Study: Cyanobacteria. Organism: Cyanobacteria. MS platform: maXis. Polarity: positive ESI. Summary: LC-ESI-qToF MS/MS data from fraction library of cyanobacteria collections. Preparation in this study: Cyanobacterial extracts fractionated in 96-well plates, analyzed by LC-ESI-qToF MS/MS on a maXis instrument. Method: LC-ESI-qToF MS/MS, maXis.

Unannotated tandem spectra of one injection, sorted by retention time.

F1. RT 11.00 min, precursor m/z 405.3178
MZ <- c(403.286, 403.246, 403.170, 402.289, 400.128, 349.199, 341.209, 337.144, 336.250, 335.242, 334.240, 333.237, 328.161, 324.179, 321.221, 319.218, 311.120, 264.154, 263.154, 248.132, 142.164, 130.102)
rel <- c(40, 66, 34, 46, 32, 42, 34, 60, 54, 258, 999, 108, 39, 33, 47, 100, 32, 52, 481, 34, 35, 34)

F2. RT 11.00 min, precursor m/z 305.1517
MZ <- c(303.196, 303.140, 303.107, 302.181, 251.178, 233.045, 212.241, 206.965)
rel <- c(540, 999, 608, 581, 702, 594, 527, 540)

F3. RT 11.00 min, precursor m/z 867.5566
MZ <- c(865.618, 797.047, 668.870, 609.452, 566.884, 522.592, 517.360, 465.390, 442.296, 438.507, 431.252, 430.915, 378.262, 363.190, 328.237, 321.865, 265.961, 256.961, 249.070, 226.950, 191.103, 158.966)
rel <- c(519, 404, 389, 442, 412, 397, 427, 397, 404, 999, 389, 412, 404, 999, 412, 473, 442, 404, 473, 618, 640, 465)

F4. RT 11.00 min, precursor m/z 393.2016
MZ <- c(391.307, 391.269, 391.163, 390.266, 351.262, 335.159, 325.060, 276.892, 263.158, 262.187, 255.054, 226.952, 158.969, 149.025)
rel <- c(787, 939, 595, 454, 485, 454, 272, 384, 414, 454, 353, 969, 444, 999)

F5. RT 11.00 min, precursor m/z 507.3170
MZ <- c(505.544, 504.508, 492.556, 481.296, 476.814, 469.327, 468.999, 442.294, 441.307, 439.158, 438.248, 437.228, 421.227, 347.160, 311.931, 306.898, 301.901, 257.309, 254.149, 226.955, 177.110, 137.094)
rel <- c(971, 611, 583, 597, 611, 722, 652, 638, 999, 624, 569, 569, 694, 541, 555, 611, 694, 652, 750, 611, 597, 638)

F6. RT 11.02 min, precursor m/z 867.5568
MZ <- c(683.417, 594.516, 581.363, 505.291, 461.265, 455.310, 441.295, 438.502, 430.916, 379.227, 365.245, 363.200, 362.925, 320.870, 299.200, 297.141, 227.961, 226.953, 170.099, 160.089, 145.064, 95.050)
rel <- c(308, 318, 328, 274, 504, 504, 529, 921, 475, 411, 446, 396, 328, 416, 279, 308, 323, 999, 357, 402, 328, 284)

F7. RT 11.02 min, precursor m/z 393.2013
MZ <- c(391.264, 391.198, 390.380, 390.336, 390.257, 390.191, 323.255, 226.949, 158.960, 150.022, 149.026, 123.079)
rel <- c(459, 472, 783, 540, 405, 540, 621, 797, 999, 715, 594, 554)

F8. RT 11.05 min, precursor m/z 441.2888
MZ <- c(439.651, 439.506, 439.333, 439.265, 438.777, 438.503, 438.240, 436.789, 372.162, 325.273, 315.166, 307.218, 282.209, 276.005, 245.237, 187.102, 186.218, 181.040, 158.965, 151.968, 143.146, 133.083)
rel <- c(26, 540, 83, 35, 31, 999, 94, 27, 34, 27, 25, 26, 27, 30, 33, 27, 33, 26, 27, 26, 24, 26)

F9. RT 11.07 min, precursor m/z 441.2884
MZ <- c(439.506, 439.279, 439.238, 438.806, 438.503, 438.408, 438.242, 438.194, 376.241, 374.139, 367.251, 275.112, 267.131, 266.150, 250.258, 243.287, 228.799, 215.255, 214.250, 171.011, 168.178, 167.073)
rel <- c(477, 58, 37, 35, 999, 42, 50, 32, 35, 32, 32, 76, 36, 32, 33, 31, 38, 32, 62, 33, 34, 33)

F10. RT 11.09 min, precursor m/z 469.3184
MZ <- c(467.433, 467.354, 467.321, 467.253, 466.376, 466.310, 453.345, 408.798, 400.232, 373.225, 362.939, 337.146, 329.169, 329.157, 265.966, 259.113, 226.947, 200.951, 172.117, 158.965, 129.987, 128.140)
rel <- c(259, 626, 340, 345, 254, 254, 241, 232, 268, 241, 223, 236, 327, 286, 999, 268, 218, 427, 590, 300, 263, 418)

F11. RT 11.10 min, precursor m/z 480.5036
MZ <- c(478.433, 478.141, 477.514, 443.298, 442.302, 441.379, 441.296, 415.362, 315.148, 313.071, 312.336, 287.115, 284.289, 260.884, 256.264, 254.276, 232.138, 228.229, 227.123, 187.925, 158.967, 120.989)
rel <- c(124, 110, 116, 86, 262, 92, 999, 84, 102, 88, 96, 82, 96, 112, 186, 88, 82, 180, 92, 92, 102, 90)

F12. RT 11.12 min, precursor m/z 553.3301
MZ <- c(551.826, 551.634, 551.354, 551.269, 550.630, 538.323, 499.289, 498.283, 497.849, 497.381, 497.279, 482.267, 442.226, 441.217, 425.224, 385.154, 350.965, 287.152, 172.118, 155.071, 133.077, 112.049)
rel <- c(26, 89, 141, 40, 97, 24, 42, 334, 25, 39, 999, 34, 49, 111, 23, 33, 26, 25, 24, 33, 23, 28)

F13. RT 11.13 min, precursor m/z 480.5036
MZ <- c(478.318, 477.316, 463.503, 442.299, 441.295, 415.281, 377.258, 341.268, 330.147, 327.340, 319.855, 316.189, 315.160, 307.181, 303.224, 279.235, 256.261, 243.937, 242.298, 228.234, 195.132, 97.106)
rel <- c(235, 159, 147, 183, 999, 156, 153, 153, 174, 183, 162, 168, 147, 140, 140, 140, 415, 156, 150, 287, 150, 192)

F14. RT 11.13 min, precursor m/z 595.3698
MZ <- c(593.468, 593.416, 593.372, 593.318, 553.342, 525.280, 515.287, 500.294, 499.283, 498.283, 497.280, 441.216, 388.880, 324.151, 301.183, 282.317, 266.969, 252.885, 243.120, 233.197, 232.135, 226.951)
rel <- c(90, 62, 55, 89, 202, 135, 68, 85, 187, 293, 999, 217, 58, 51, 51, 54, 57, 59, 80, 53, 55, 134)

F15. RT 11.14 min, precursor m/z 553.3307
MZ <- c(551.830, 551.630, 551.432, 551.356, 550.627, 548.473, 498.283, 497.278, 480.512, 464.525, 463.263, 441.217, 427.068, 418.952, 346.824, 313.300, 287.147, 275.173, 270.243, 194.119, 165.047, 125.112)
rel <- c(59, 181, 80, 563, 230, 53, 388, 999, 87, 77, 63, 140, 52, 54, 64, 55, 71, 61, 54, 52, 69, 72)

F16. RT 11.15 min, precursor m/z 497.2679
MZ <- c(495.572, 495.262, 494.565, 464.789, 463.786, 456.314, 456.065, 455.315, 455.071, 430.915, 379.797, 363.937, 362.927, 329.103, 300.003, 294.943, 227.953, 226.952, 224.047, 158.964, 108.078, 90.983)
rel <- c(232, 130, 220, 73, 88, 127, 75, 447, 80, 129, 81, 69, 85, 86, 69, 73, 83, 999, 68, 225, 80, 90)

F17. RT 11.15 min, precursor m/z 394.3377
MZ <- c(392.267, 392.182, 391.250, 388.658, 362.193, 347.120, 336.268, 326.333, 323.255, 322.246, 315.227, 305.307, 295.237, 278.089, 261.219, 254.063, 226.953, 134.100, 120.988)
rel <- c(815, 781, 436, 356, 781, 471, 482, 482, 494, 689, 677, 528, 528, 436, 482, 459, 517, 999, 861)

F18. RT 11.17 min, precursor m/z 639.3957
MZ <- c(637.419, 637.405, 637.310, 636.462, 636.351, 595.477, 569.307, 555.214, 527.412, 431.918, 431.331, 312.298, 311.297, 310.313, 284.265, 283.271, 255.241, 247.148, 236.117, 227.051, 161.060, 157.176)
rel <- c(696, 467, 632, 660, 532, 495, 999, 449, 541, 431, 431, 889, 733, 431, 467, 440, 458, 532, 467, 449, 467, 568)

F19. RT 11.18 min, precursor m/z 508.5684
MZ <- c(505.569, 505.284, 470.328, 470.180, 469.329, 441.302, 439.246, 437.239, 421.221, 373.155, 371.161, 348.274, 335.203, 305.214, 305.126, 255.136, 237.146, 235.129, 222.162, 197.080, 180.187, 97.106)
rel <- c(86, 75, 295, 83, 999, 134, 90, 181, 82, 69, 82, 75, 66, 99, 77, 86, 66, 286, 80, 96, 71, 71)

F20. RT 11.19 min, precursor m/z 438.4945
MZ <- c(436.824, 436.413, 435.341, 435.296, 424.411, 422.343, 418.267, 371.161, 331.182, 315.145, 299.978, 286.309, 286.087, 273.070, 271.143, 242.292, 240.266, 226.964, 214.247, 173.081, 120.984)
rel <- c(350, 350, 380, 630, 350, 400, 470, 999, 450, 410, 410, 370, 470, 520, 390, 550, 420, 699, 340, 550, 390)

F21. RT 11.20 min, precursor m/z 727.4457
MZ <- c(725.526, 687.452, 685.439, 604.094, 559.447, 556.819, 524.818, 494.355, 486.914, 463.366, 416.308, 387.295, 355.193, 284.816, 265.990, 265.958, 262.155, 252.874, 226.952, 205.080, 175.147, 106.066)
rel <- c(394, 329, 999, 276, 264, 300, 417, 300, 294, 264, 276, 276, 312, 306, 288, 406, 259, 270, 276, 306, 288, 264)

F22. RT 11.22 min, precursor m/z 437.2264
MZ <- c(435.387, 435.341, 435.284, 435.205, 434.370, 434.293, 434.204, 420.289, 410.473, 397.161, 388.852, 381.261, 371.158, 320.862, 277.956, 265.092, 258.280, 252.872, 242.282, 214.246, 184.891, 111.141)
rel <- c(283, 645, 755, 582, 448, 999, 362, 299, 369, 291, 299, 432, 464, 315, 456, 401, 307, 377, 291, 299, 700, 503)

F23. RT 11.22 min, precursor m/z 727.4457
MZ <- c(725.928, 725.435, 724.588, 713.512, 686.436, 685.432, 657.361, 592.804, 553.869, 470.340, 456.841, 419.212, 405.305, 388.848, 380.189, 301.221, 291.192, 284.853, 252.881, 226.949, 219.106, 190.174)
rel <- c(328, 392, 321, 335, 685, 999, 364, 414, 357, 528, 364, 407, 321, 328, 321, 457, 335, 335, 378, 720, 314, 421)

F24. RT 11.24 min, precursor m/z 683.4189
MZ <- c(681.413, 680.726, 642.556, 637.440, 613.338, 520.584, 499.884, 469.356, 469.323, 430.913, 416.194, 397.267, 316.117, 306.218, 263.197, 249.192, 226.948, 223.068, 201.079, 184.893, 171.105, 149.056)
rel <- c(764, 697, 420, 537, 529, 495, 470, 411, 495, 579, 520, 462, 495, 403, 420, 420, 999, 403, 420, 411, 403, 512)

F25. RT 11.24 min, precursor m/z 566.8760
MZ <- c(565.316, 553.499, 551.259, 546.443, 522.592, 452.358, 435.370, 431.914, 430.908, 362.928, 335.196, 314.262, 307.117, 294.936, 291.094, 283.179, 230.926, 226.951, 158.965, 146.104, 122.096, 110.038)
rel <- c(143, 116, 92, 100, 98, 100, 108, 133, 405, 574, 106, 94, 127, 268, 133, 125, 100, 999, 241, 98, 245, 106)

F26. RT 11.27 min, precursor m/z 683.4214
MZ <- c(597.528, 546.368, 518.356, 430.926, 430.083, 403.244, 383.225, 359.026, 357.067, 341.016, 339.208, 289.903, 283.283, 272.180, 269.011, 263.087, 247.208, 243.942, 238.189, 226.947, 217.084, 207.040)
rel <- c(619, 569, 569, 632, 556, 607, 582, 948, 619, 556, 582, 544, 670, 556, 582, 645, 746, 759, 657, 999, 683, 835)

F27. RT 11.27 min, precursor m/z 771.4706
MZ <- c(769.534, 768.811, 768.590, 634.880, 566.888, 563.592, 498.904, 481.899, 430.915, 371.101, 367.923, 362.923, 331.972, 267.004, 226.952, 223.071, 221.155, 218.085, 211.042, 158.964, 150.131, 133.081)
rel <- c(165, 133, 123, 128, 266, 138, 264, 121, 392, 206, 135, 479, 133, 143, 999, 121, 135, 116, 123, 203, 133, 143)

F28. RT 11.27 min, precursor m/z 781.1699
MZ <- c(779.528, 779.479, 778.567, 739.537, 736.048, 647.165, 585.462, 503.240, 489.187, 404.924, 336.929, 320.862, 315.138, 283.970, 267.004, 265.962, 262.094, 259.189, 229.121, 226.951, 158.966, 122.101)
rel <- c(428, 517, 607, 491, 392, 437, 437, 473, 392, 491, 384, 571, 446, 464, 455, 589, 401, 437, 392, 999, 473, 607)

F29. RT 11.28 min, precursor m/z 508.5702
MZ <- c(505.309, 498.288, 471.341, 471.212, 470.332, 469.330, 450.282, 442.301, 441.297, 437.233, 371.169, 350.319, 256.907, 256.298, 241.270, 236.126, 235.130, 233.157, 217.078, 200.101, 194.133, 142.060)
rel <- c(67, 96, 82, 78, 222, 999, 69, 72, 142, 131, 134, 74, 66, 69, 80, 67, 174, 75, 77, 122, 75, 66)

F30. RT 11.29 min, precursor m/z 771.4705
MZ <- c(769.546, 768.518, 768.474, 767.721, 641.326, 634.889, 566.888, 498.904, 469.936, 458.312, 430.912, 362.926, 349.095, 346.241, 341.025, 335.145, 318.961, 310.916, 226.950, 213.123, 200.949, 158.966)
rel <- c(222, 204, 165, 272, 197, 247, 559, 448, 215, 186, 469, 595, 186, 161, 161, 240, 215, 179, 999, 161, 168, 433)
